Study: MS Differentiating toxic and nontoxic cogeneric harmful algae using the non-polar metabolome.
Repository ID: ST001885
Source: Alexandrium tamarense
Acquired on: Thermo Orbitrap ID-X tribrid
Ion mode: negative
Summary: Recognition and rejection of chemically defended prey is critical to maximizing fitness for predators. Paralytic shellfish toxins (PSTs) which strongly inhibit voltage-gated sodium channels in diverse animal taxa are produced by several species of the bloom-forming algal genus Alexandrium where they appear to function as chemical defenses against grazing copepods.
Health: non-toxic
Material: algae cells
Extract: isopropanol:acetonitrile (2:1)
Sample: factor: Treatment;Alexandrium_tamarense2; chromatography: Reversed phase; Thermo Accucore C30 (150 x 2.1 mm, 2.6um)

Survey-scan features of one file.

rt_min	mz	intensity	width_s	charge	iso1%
4.09	1593.111	5.4e5	5	1	83
4.09	798.573	2.3e5	4	-	-
4.09	561.419	1.7e5	4	-	-
4.10	675.484	1.0e6	6	1	41
4.10	804.599	2.4e5	4	1	40
4.10	955.508	2.2e5	4	-	-
4.10	847.604	1.6e5	8	-	-
4.11	682.508	1.3e6	5	1	41
4.11	734.506	4.6e5	2	-	-
4.11	661.468	1.5e5	3	-	-
4.12	873.537	2.9e5	4	1	58
4.12	553.428	2.5e5	3	-	-
4.12	1531.087	1.7e5	3	1	112
4.12	1213.903	1.6e5	3	1	76
4.13	693.604	7.1e5	7	-	-
4.13	714.531	7.0e5	4	1	51
4.13	1417.982	6.6e5	3	1	102
4.13	495.454	3.7e5	4	-	-
4.13	661.578	3.2e5	14	-	-
4.13	535.511	3.1e5	5	-	-
4.13	722.639	3.1e5	6	-	-
4.13	827.547	3.1e5	4	1	62
4.13	721.460	2.3e5	4	-	-
4.13	606.554	2.2e5	7	-	-
4.13	578.523	2.0e5	10	-	-
4.13	647.562	2.0e5	6	-	-
4.13	496.457	2.0e5	2	-	-
4.13	581.478	1.7e5	6	-	-
4.13	730.503	1.6e5	6	-	-
4.13	719.583	1.4e5	6	-	-
4.14	745.526	3.8e5	6	1	66
4.14	751.496	2.8e5	4	1	65
4.14	817.657	1.8e5	5	1	46
4.14	619.530	1.8e5	20	1	53
4.14	1445.974	1.5e5	3	-	-
4.14	692.591	1.5e5	20	-	-
4.14	774.500	1.1e6	4	-	-
4.14	663.593	8.2e5	33	-	-
4.14	579.499	4.4e5	6	1	42
4.14	595.530	3.6e5	20	-	-
4.14	677.572	3.4e5	20	-	-
4.14	665.572	2.9e5	20	-	-
4.14	586.484	2.8e5	4	1	45
4.14	516.428	2.1e5	4	-	-
4.14	631.567	2.0e5	7	-	-
4.14	1571.056	1.9e5	4	1	150
4.14	425.364	1.9e5	4	-	-
4.14	605.515	1.4e5	6	-	-
4.15	759.518	3.7e5	7	-	-
4.15	591.535	3.4e5	7	-	-
4.15	551.542	3.2e5	14	1	48
4.15	623.598	2.6e5	5	-	-
4.15	707.583	2.4e5	6	-	-
4.15	887.517	2.2e5	6	1	52
4.15	608.534	1.9e5	6	-	-
4.16	646.505	8.5e5	7	-	-
4.16	638.581	6.4e5	18	-	-
4.16	890.525	3.7e5	4	1	50
4.16	702.531	3.3e5	4	1	63
4.16	708.623	2.1e5	23	-	-
4.16	1597.069	2.1e5	3	1	81
4.16	737.630	2.0e5	6	-	-
4.16	776.532	1.9e5	4	1	79
4.16	812.509	1.7e5	6	-	-
4.17	858.610	5.2e5	5	1	55
4.17	788.524	4.5e5	5	1	64
4.17	825.546	3.2e5	4	-	-
4.17	762.508	2.6e5	5	-	-
4.18	904.580	1.5e5	3	-	-
4.20	469.438	8.7e5	6	1	26
4.20	847.558	4.6e5	4	1	45
4.20	728.519	2.4e5	10	-	-
4.20	797.558	1.5e5	6	-	-
4.21	932.647	1.0e6	4	1	54
4.21	662.476	4.3e5	3	1	41
4.21	870.593	2.7e5	4	1	53
4.21	173.436	1.6e5	8	-	-
4.22	810.574	1.2e6	4	1	47
4.22	838.569	3.6e5	4	1	52
4.22	816.576	3.5e5	7	-	-
4.22	771.518	2.9e5	4	1	43
4.23	688.477	6.7e5	3	1	42
4.23	767.532	3.4e5	5	-	-
4.23	734.467	2.4e5	3	-	-
4.23	830.592	1.4e5	2	1	57
4.23	779.604	1.4e5	8	-	-
4.24	701.480	9.6e5	4	1	53
4.24	727.515	5.5e5	9	-	-
4.24	652.596	5.0e5	13	1	19
4.24	763.646	3.1e5	9	1	54
4.24	700.484	2.6e5	5	-	-
4.24	681.604	2.3e5	18	-	-
4.24	833.724	1.7e5	15	-	-
4.25	621.582	1.3e6	12	1	38
4.25	527.412	1.1e6	6	1	40
4.25	574.484	8.9e5	4	1	37
4.25	701.500	8.7e5	6	1	42
4.25	674.468	5.5e5	4	-	-
4.25	610.460	4.3e5	4	1	44
4.25	495.454	2.4e5	3	-	-
